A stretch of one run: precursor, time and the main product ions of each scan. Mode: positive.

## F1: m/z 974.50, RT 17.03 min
558.294   999 | 616.174   580 | 699.241   380 | 964.350   350 | 958.255   324
542.325   283 | 559.299   259 | 967.418   248 | 683.274   236 | 617.178   217

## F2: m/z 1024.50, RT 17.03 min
558.296   999 | 559.305   375 | 616.181   337 | 617.179   244 | 542.320   204
1019.341   185 | 560.294   176 | 1001.370   160 | 582.297   146 | 699.251   146

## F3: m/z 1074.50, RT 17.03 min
558.294   999 | 616.175   634 | 617.171   329 | 559.296   321 | 699.242   196
582.292   169 | 700.244   160 | 1064.651   145 | 1062.652   145 | 1063.612   145

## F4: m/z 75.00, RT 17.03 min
59.049   999 | 69.044   195 | 60.080   132 | 61.032   126 | 72.081   119
72.044   105 | 53.002   102 | 58.063   77 | 53.038   63 | 55.054   48

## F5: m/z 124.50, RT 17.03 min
118.085   999 | 58.065   465 | 59.048   241 | 65.038   214 | 59.071   195
73.065   151 | 72.080   135 | 121.029   132 | 114.090   89 | 80.054   77

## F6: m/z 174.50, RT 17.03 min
158.156   999 | 149.026   638 | 135.045   449 | 152.143   308 | 162.113   299
163.038   287 | 170.095   279 | 105.072   273 | 133.067   247 | 81.070   240

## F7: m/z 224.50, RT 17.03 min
149.025   999 | 205.158   870 | 135.044   454 | 220.181   412 | 167.071   388
165.128   369 | 93.070   329 | 165.056   319 | 153.055   270 | 145.102   269

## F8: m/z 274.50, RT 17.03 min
223.133   999 | 224.137   290 | 149.024   261 | 265.144   216 | 135.045   105
167.072   99 | 153.055   83 | 266.148   69 | 225.135   33 | 256.301   32

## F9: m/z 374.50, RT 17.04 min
149.022   999 | 365.284   762 | 351.187   747 | 103.074   668 | 359.061   624
372.307   594 | 355.073   503 | 367.156   464 | 175.133   440 | 354.281   386

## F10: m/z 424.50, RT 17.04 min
422.322   999 | 409.297   353 | 419.221   271 | 406.277   239 | 421.320   202
407.265   188 | 403.234   187 | 404.249   167 | 414.308   158 | 373.261   157

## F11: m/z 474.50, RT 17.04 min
465.301   999 | 468.343   776 | 466.320   714 | 469.337   574 | 341.020   534
184.075   528 | 464.284   515 | 445.124   509 | 429.090   429 | 337.276   380

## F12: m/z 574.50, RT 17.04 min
558.296   999 | 559.302   499 | 499.223   351 | 560.298   289 | 568.342   176
104.106   143 | 500.227   138 | 464.287   100 | 562.303   89 | 523.219   89

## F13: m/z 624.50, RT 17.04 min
616.177   999 | 617.183   468 | 618.187   105 | 614.183   87 | 557.164   84
558.169   42 | 615.186   38 | 558.298   31 | 610.185   29 | 619.187   25

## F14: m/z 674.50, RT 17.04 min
661.286   999 | 616.177   943 | 662.292   465 | 617.181   397 | 654.134   258
313.155   160 | 663.292   141 | 618.182   120 | 495.151   117 | 610.143   83

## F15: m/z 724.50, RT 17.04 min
655.141   999 | 701.241   937 | 656.135   501 | 616.176   489 | 611.139   394
701.144   385 | 702.143   277 | 702.244   271 | 558.292   259 | 654.135   249

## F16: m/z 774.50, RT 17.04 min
616.172   999 | 558.294   515 | 759.218   407 | 617.178   380 | 758.223   279
184.073   269 | 768.478   253 | 767.080   239 | 699.239   221 | 767.459   213

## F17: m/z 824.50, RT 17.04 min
808.496   999 | 616.177   573 | 558.304   480 | 809.502   394 | 806.560   311
654.132   271 | 542.322   268 | 816.480   255 | 807.564   244 | 559.306   230

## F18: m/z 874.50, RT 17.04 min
616.179   999 | 558.298   550 | 617.182   510 | 559.302   144 | 582.296   130
542.325   130 | 862.429   120 | 654.134   114 | 499.222   112 | 863.432   96

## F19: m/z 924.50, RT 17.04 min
654.133   999 | 616.174   995 | 558.297   873 | 920.296   759 | 921.311   730
617.179   419 | 699.244   363 | 638.158   337 | 655.139   333 | 559.299   306

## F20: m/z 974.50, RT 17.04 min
558.301   999 | 616.179   761 | 699.247   584 | 958.268   336 | 559.301   325
683.261   318 | 582.317   252 | 700.238   236 | 542.332   229 | 966.326   211

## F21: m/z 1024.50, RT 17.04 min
558.291   999 | 616.173   595 | 699.230   449 | 559.295   394 | 542.321   277
617.181   261 | 520.338   257 | 1019.331   192 | 700.244   188 | 1001.943   185

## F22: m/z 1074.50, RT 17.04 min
558.296   999 | 616.174   675 | 617.175   438 | 1064.482   295 | 559.304   279
1066.522   250 | 699.240   231 | 542.328   222 | 1060.388   210 | 520.348   200

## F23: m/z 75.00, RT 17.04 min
59.049   999 | 69.044   294 | 53.002   149 | 70.063   125 | 60.083   112
72.078   84 | 61.028   78 | 60.051   71 | 65.039   64 | 67.053   61

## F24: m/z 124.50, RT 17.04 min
118.085   999 | 58.064   554 | 59.049   378 | 72.080   243 | 59.071   219
65.038   206 | 73.064   144 | 114.091   132 | 121.030   116 | 91.053   98

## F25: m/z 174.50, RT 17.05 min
149.026   999 | 158.155   950 | 135.045   693 | 135.102   419 | 133.067   377
79.055   360 | 162.110   358 | 91.056   356 | 73.066   322 | 117.071   296

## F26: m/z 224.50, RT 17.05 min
135.044   999 | 149.023   886 | 205.157   825 | 165.125   819 | 167.071   591
153.055   448 | 206.167   424 | 220.183   337 | 159.064   334 | 165.054   312

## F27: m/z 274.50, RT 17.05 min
223.132   999 | 224.137   340 | 149.023   202 | 265.143   195 | 135.043   133
167.070   112 | 153.054   96 | 266.147   73 | 209.119   32 | 225.139   28

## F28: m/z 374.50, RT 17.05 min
149.023   999 | 359.064   941 | 365.293   836 | 354.285   646 | 351.194   599
175.132   566 | 103.076   504 | 367.161   492 | 293.212   446 | 355.066   438

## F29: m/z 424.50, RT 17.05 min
422.327   999 | 185.117   383 | 409.294   294 | 419.217   253 | 403.249   252
391.284   220 | 389.271   216 | 406.277   213 | 359.068   200 | 401.277   188

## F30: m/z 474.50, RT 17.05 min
184.072   999 | 468.345   725 | 466.335   549 | 341.018   528 | 313.270   505
461.318   498 | 445.119   484 | 465.342   465 | 429.086   454 | 413.303   417

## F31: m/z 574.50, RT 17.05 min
558.293   999 | 559.295   499 | 499.220   246 | 560.294   216 | 568.335   161
464.284   160 | 104.106   117 | 562.295   116 | 305.134   115 | 500.220   82

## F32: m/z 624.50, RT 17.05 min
616.177   999 | 617.181   799 | 618.182   194 | 557.167   79 | 614.186   72
610.182   38 | 558.165   37 | 615.186   37 | 619.176   27 | 558.293   25

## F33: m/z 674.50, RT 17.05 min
661.284   999 | 616.175   884 | 662.288   467 | 617.178   389 | 654.132   198
313.153   173 | 663.289   152 | 618.183   81 | 655.132   80 | 610.136   79

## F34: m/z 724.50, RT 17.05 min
655.135   999 | 701.242   807 | 616.177   575 | 656.133   418 | 654.132   358
611.146   321 | 702.245   310 | 673.139   272 | 702.143   259 | 701.126   223

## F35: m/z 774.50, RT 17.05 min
616.171   999 | 558.288   405 | 184.070   360 | 617.180   312 | 755.458   302
752.453   260 | 757.440   184 | 766.452   182 | 758.211   176 | 763.492   173

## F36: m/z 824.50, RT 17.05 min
808.498   999 | 558.290   738 | 616.177   700 | 806.570   457 | 809.502   429
654.131   264 | 807.562   241 | 542.314   234 | 810.514   233 | 559.299   228

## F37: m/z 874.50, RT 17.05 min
616.176   999 | 558.296   546 | 617.178   322 | 862.433   180 | 542.323   112
559.298   105 | 654.114   92 | 614.183   87 | 618.187   87 | 359.065   77

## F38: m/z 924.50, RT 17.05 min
558.293   999 | 616.172   954 | 920.304   950 | 654.130   933 | 661.285   621
662.287   544 | 921.303   421 | 617.185   419 | 655.129   390 | 610.139   365

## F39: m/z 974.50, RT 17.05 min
558.293   999 | 616.173   708 | 699.237   708 | 683.269   455 | 965.352   445
559.295   397 | 958.258   312 | 958.548   272 | 959.254   253 | 700.234   228

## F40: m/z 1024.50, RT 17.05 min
558.293   999 | 616.182   399 | 1020.347   336 | 1019.346   323 | 559.301   304
700.245   258 | 617.177   251 | 699.232   238 | 1020.627   231 | 1017.707   201

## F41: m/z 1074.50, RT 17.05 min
558.298   999 | 616.177   759 | 699.245   349 | 617.184   334 | 1062.684   273
1070.500   271 | 559.300   245 | 582.294   228 | 542.336   210 | 1065.512   187

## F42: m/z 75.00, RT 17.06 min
59.050   999 | 69.045   184 | 53.003   146 | 70.065   88 | 72.080   85
61.032   74 | 60.080   54 | 60.056   51 | 70.046   38 | 51.023   36

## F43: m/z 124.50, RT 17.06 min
118.087   999 | 58.066   683 | 59.050   271 | 65.039   242 | 59.073   226
91.056   197 | 72.081   168 | 73.065   154 | 79.055   127 | 109.011   117

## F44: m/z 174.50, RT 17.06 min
158.153   999 | 149.021   611 | 135.043   278 | 163.041   183 | 102.090   176
162.113   169 | 153.079   169 | 135.094   167 | 107.049   160 | 133.066   142

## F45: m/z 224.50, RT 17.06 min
165.126   999 | 205.157   573 | 135.042   519 | 149.022   485 | 167.069   471
153.055   356 | 165.056   187 | 209.115   176 | 159.064   173 | 220.179   155

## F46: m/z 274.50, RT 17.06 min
223.133   999 | 224.136   385 | 265.143   245 | 149.023   214 | 135.044   157
167.071   144 | 153.055   117 | 266.147   105 | 225.138   66 | 209.118   64

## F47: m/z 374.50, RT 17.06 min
359.066   999 | 149.024   949 | 365.290   805 | 372.314   504 | 363.254   477
351.198   476 | 354.287   459 | 103.075   415 | 175.134   394 | 59.049   360

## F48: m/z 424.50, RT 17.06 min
422.330   999 | 421.236   257 | 409.290   253 | 403.250   241 | 391.282   231
359.069   215 | 401.263   183 | 414.298   172 | 419.230   169 | 415.317   165

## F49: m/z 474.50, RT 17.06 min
184.072   999 | 466.336   240 | 461.313   220 | 468.344   219 | 465.311   201
445.118   170 | 415.318   152 | 313.271   142 | 429.086   142 | 341.021   140

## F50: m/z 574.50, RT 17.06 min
558.296   999 | 559.300   475 | 499.223   300 | 560.299   220 | 568.340   153
562.298   125 | 104.106   123 | 464.284   120 | 561.297   98 | 566.317   95

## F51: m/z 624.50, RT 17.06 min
616.177   999 | 617.183   501 | 618.184   153 | 614.184   92 | 557.165   90
558.170   53 | 615.189   48 | 610.187   41 | 619.179   37 | 355.071   34

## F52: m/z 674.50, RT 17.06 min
661.285   999 | 617.181   900 | 616.176   861 | 662.287   503 | 618.186   244
654.135   203 | 313.155   189 | 663.293   143 | 495.152   78 | 655.140   74

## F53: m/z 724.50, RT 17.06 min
655.133   999 | 701.238   963 | 656.128   416 | 616.171   372 | 702.241   296
611.148   284 | 700.229   279 | 702.135   236 | 701.131   211 | 654.133   206

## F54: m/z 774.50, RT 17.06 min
616.174   999 | 617.174   449 | 184.072   393 | 558.293   370 | 759.241   361
699.245   286 | 751.466   271 | 758.225   266 | 762.456   260 | 760.224   227

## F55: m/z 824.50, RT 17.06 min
808.486   999 | 616.172   465 | 809.491   459 | 806.566   422 | 807.567   245
558.295   239 | 810.512   207 | 534.299   195 | 632.450   180 | 817.485   176

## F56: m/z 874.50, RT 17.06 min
616.177   999 | 558.297   460 | 617.180   406 | 862.435   229 | 871.490   179
559.303   173 | 542.322   126 | 654.136   119 | 582.296   115 | 855.336   110

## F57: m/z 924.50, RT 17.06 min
920.309   999 | 654.134   866 | 921.301   598 | 616.166   562 | 558.292   511
922.333   358 | 617.184   304 | 610.131   266 | 582.285   225 | 655.137   219

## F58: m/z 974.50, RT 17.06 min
558.292   999 | 616.169   859 | 699.239   501 | 683.267   478 | 964.325   380
967.352   367 | 958.261   344 | 963.570   265 | 559.297   263 | 700.252   258

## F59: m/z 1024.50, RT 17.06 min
616.169   999 | 558.286   984 | 699.231   791 | 617.180   520 | 359.064   499
1019.357   384 | 700.238   342 | 1004.537   330 | 1007.385   314 | 1002.247   292

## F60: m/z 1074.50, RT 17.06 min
616.178   999 | 558.298   879 | 617.173   406 | 1056.628   344 | 559.298   271
1062.607   270 | 700.247   226 | 582.311   221 | 534.300   205 | 560.298   204

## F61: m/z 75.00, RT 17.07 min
59.049   999 | 69.044   290 | 53.002   161 | 61.033   119 | 72.081   83
60.046   60 | 72.042   54 | 53.038   50 | 57.058   49 | 65.040   48

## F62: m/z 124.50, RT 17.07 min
118.085   999 | 58.064   503 | 59.048   274 | 108.080   268 | 59.072   199
121.029   126 | 65.038   124 | 77.039   123 | 73.064   123 | 72.081   120

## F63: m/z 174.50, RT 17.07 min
158.151   999 | 149.021   718 | 135.044   494 | 73.064   376 | 163.037   329
162.113   311 | 159.090   268 | 163.119   237 | 135.107   226 | 102.089   213

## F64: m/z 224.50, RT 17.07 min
165.126   999 | 135.043   378 | 149.023   341 | 167.069   284 | 153.053   280
205.159   272 | 166.132   177 | 165.057   144 | 209.117   144 | 200.197   141

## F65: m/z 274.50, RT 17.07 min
223.133   999 | 224.137   312 | 265.145   182 | 149.024   178 | 135.045   133
167.071   120 | 153.056   88 | 266.149   71 | 225.141   34 | 209.118   30

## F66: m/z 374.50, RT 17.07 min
359.066   999 | 149.024   742 | 351.195   567 | 365.284   465 | 354.289   381
175.134   362 | 345.240   359 | 355.262   347 | 293.217   280 | 103.077   277

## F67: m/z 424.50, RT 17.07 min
422.324   999 | 409.292   388 | 419.218   366 | 359.060   352 | 403.252   242
421.236   234 | 391.283   195 | 399.302   179 | 369.274   178 | 373.267   178

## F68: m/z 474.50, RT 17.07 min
184.072   999 | 465.333   112 | 185.076   93 | 466.331   83 | 468.346   82
313.273   73 | 415.318   58 | 341.017   54 | 467.344   53 | 445.117   48

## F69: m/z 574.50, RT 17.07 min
558.296   999 | 559.303   419 | 499.222   290 | 560.299   236 | 568.339   148
464.282   145 | 562.304   134 | 104.106   110 | 561.297   93 | 305.137   87

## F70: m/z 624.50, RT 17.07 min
616.178   999 | 617.184   556 | 618.185   139 | 614.185   76 | 557.167   73
610.188   40 | 558.171   40 | 615.188   35 | 619.178   31 | 611.184   27

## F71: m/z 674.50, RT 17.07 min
617.182   999 | 661.285   980 | 616.177   794 | 662.292   468 | 618.184   222
654.134   177 | 313.156   161 | 663.291   157 | 495.153   107 | 610.146   76

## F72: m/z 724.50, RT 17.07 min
655.135   999 | 701.245   944 | 616.175   635 | 656.137   529 | 701.141   489
702.131   378 | 700.251   355 | 611.143   317 | 707.429   293 | 673.147   251

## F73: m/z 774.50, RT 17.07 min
616.170   999 | 558.295   597 | 753.465   409 | 759.215   325 | 617.174   297
769.440   296 | 184.074   278 | 760.242   265 | 761.219   258 | 699.238   249

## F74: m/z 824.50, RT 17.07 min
808.495   999 | 616.181   515 | 809.486   509 | 558.293   315 | 806.569   299
534.299   197 | 542.323   180 | 810.498   179 | 820.534   162 | 632.477   140

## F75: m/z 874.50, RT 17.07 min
616.173   999 | 617.180   544 | 558.297   331 | 863.426   212 | 862.424   184
654.131   146 | 534.290   145 | 852.469   102 | 868.503   97 | 618.171   93

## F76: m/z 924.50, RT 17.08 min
920.308   999 | 654.131   862 | 616.175   530 | 921.311   484 | 558.296   377
638.158   374 | 655.138   342 | 617.181   308 | 610.138   296 | 922.316   270

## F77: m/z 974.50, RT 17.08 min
558.293   999 | 616.171   541 | 699.252   491 | 534.295   402 | 683.266   382
958.261   341 | 959.273   328 | 966.339   320 | 684.294   276 | 958.455   271

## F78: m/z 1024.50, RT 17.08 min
558.301   999 | 616.182   703 | 699.246   438 | 1019.345   387 | 534.302   334
559.300   317 | 1003.353   308 | 1015.408   301 | 1004.402   274 | 1021.431   267

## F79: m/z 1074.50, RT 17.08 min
558.291   999 | 616.173   923 | 534.297   383 | 617.180   377 | 699.240   367
559.297   311 | 1074.505   285 | 1050.567   281 | 1061.561   276 | 1071.553   237

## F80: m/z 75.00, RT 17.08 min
59.050   999 | 69.046   163 | 53.003   143 | 60.080   87 | 61.031   66
65.039   60 | 70.065   55 | 60.062   47 | 53.038   44 | 58.067   37

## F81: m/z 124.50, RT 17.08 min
118.085   999 | 58.064   800 | 59.049   430 | 65.038   308 | 59.072   212
121.029   200 | 79.053   181 | 114.090   175 | 108.080   152 | 77.038   136

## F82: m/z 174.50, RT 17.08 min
158.153   999 | 149.023   908 | 135.043   567 | 170.091   380 | 162.110   363
81.069   342 | 105.068   304 | 132.078   290 | 163.038   288 | 102.090   256

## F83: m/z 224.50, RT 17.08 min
165.126   999 | 135.043   384 | 205.155   308 | 149.022   294 | 153.054   257
167.069   233 | 166.130   194 | 159.063   137 | 200.200   129 | 220.182   128

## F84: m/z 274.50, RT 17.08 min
223.133   999 | 224.138   330 | 265.144   199 | 149.024   175 | 135.045   141
167.072   124 | 153.056   115 | 266.148   65 | 225.138   38 | 209.118   31

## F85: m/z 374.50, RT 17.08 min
351.191   999 | 359.065   906 | 149.024   672 | 365.284   437 | 354.284   333
363.250   302 | 372.310   301 | 303.230   299 | 103.075   282 | 355.073   250

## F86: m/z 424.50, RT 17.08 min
422.322   999 | 359.063   391 | 419.221   383 | 415.306   280 | 403.246   239
391.280   228 | 421.232   219 | 403.298   218 | 409.297   212 | 407.212   208

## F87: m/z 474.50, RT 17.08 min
184.073   999 | 185.076   125 | 466.314   45 | 415.314   45 | 468.355   38
341.019   35 | 313.270   30 | 125.000   29 | 429.090   25 | 445.121   24

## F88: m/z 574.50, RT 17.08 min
558.296   999 | 559.303   384 | 499.222   251 | 560.298   216 | 464.282   163
305.139   144 | 562.303   130 | 104.108   128 | 568.337   121 | 570.350   97

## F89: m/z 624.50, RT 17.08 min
616.175   999 | 617.180   666 | 618.180   112 | 614.181   78 | 557.164   70
615.181   38 | 558.167   36 | 610.186   35 | 619.175   25 | 359.066   24

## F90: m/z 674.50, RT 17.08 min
661.287   999 | 616.178   810 | 662.291   478 | 617.182   398 | 654.132   199
313.155   174 | 663.290   160 | 495.155   109 | 618.183   96 | 610.142   80

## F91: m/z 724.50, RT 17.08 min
655.136   999 | 701.245   922 | 701.138   882 | 616.181   496 | 702.244   411
656.131   365 | 707.432   324 | 702.140   282 | 617.179   262 | 661.284   256

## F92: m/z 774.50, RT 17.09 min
616.176   999 | 518.318   617 | 558.288   547 | 184.073   363 | 759.224   320
617.179   271 | 763.485   260 | 771.341   210 | 766.449   197 | 752.508   196

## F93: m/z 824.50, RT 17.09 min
808.499   999 | 809.507   403 | 534.300   402 | 616.175   385 | 806.575   318
810.510   243 | 807.559   239 | 558.299   192 | 518.324   192 | 820.528   172

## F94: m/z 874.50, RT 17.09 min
616.180   999 | 617.176   365 | 558.296   273 | 534.298   224 | 654.137   189
559.301   135 | 871.496   122 | 582.297   110 | 614.183   104 | 862.421   104

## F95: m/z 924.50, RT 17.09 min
654.130   999 | 920.305   882 | 921.296   553 | 655.134   525 | 534.290   523
616.174   509 | 558.296   502 | 638.160   377 | 610.140   284 | 656.146   228

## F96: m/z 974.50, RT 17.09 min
534.298   999 | 558.294   931 | 616.179   551 | 958.257   482 | 683.274   407
699.239   372 | 617.182   325 | 559.298   320 | 518.317   256 | 964.367   256

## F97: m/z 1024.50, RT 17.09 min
558.294   999 | 616.176   716 | 534.296   676 | 699.243   361 | 359.068   309
1003.374   275 | 1019.352   251 | 1015.687   225 | 617.186   223 | 1016.644   217

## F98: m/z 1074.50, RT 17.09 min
558.294   999 | 616.176   892 | 534.300   686 | 617.178   653 | 1052.307   341
1062.415   317 | 1053.610   317 | 699.249   296 | 535.305   283 | 1061.801   274

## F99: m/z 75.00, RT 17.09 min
59.048   999 | 69.042   244 | 61.030   108 | 60.051   107 | 53.038   104
52.999   74 | 51.023   72 | 58.025   68 | 70.064   60 | 72.078   56

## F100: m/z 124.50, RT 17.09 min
118.084   999 | 58.064   538 | 59.048   378 | 73.063   205 | 65.037   196
121.027   157 | 59.070   151 | 72.078   147 | 91.051   139 | 93.057   137

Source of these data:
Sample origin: Homo sapiens
Mass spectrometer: TripleTOF 5600+
Clinical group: NASH with hepatocellular carcinoma
Method: SWATH positive mode
Material: serum
Data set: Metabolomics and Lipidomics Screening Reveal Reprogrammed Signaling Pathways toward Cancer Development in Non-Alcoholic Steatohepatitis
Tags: NASH, HCC, Cancer, Metabolomics
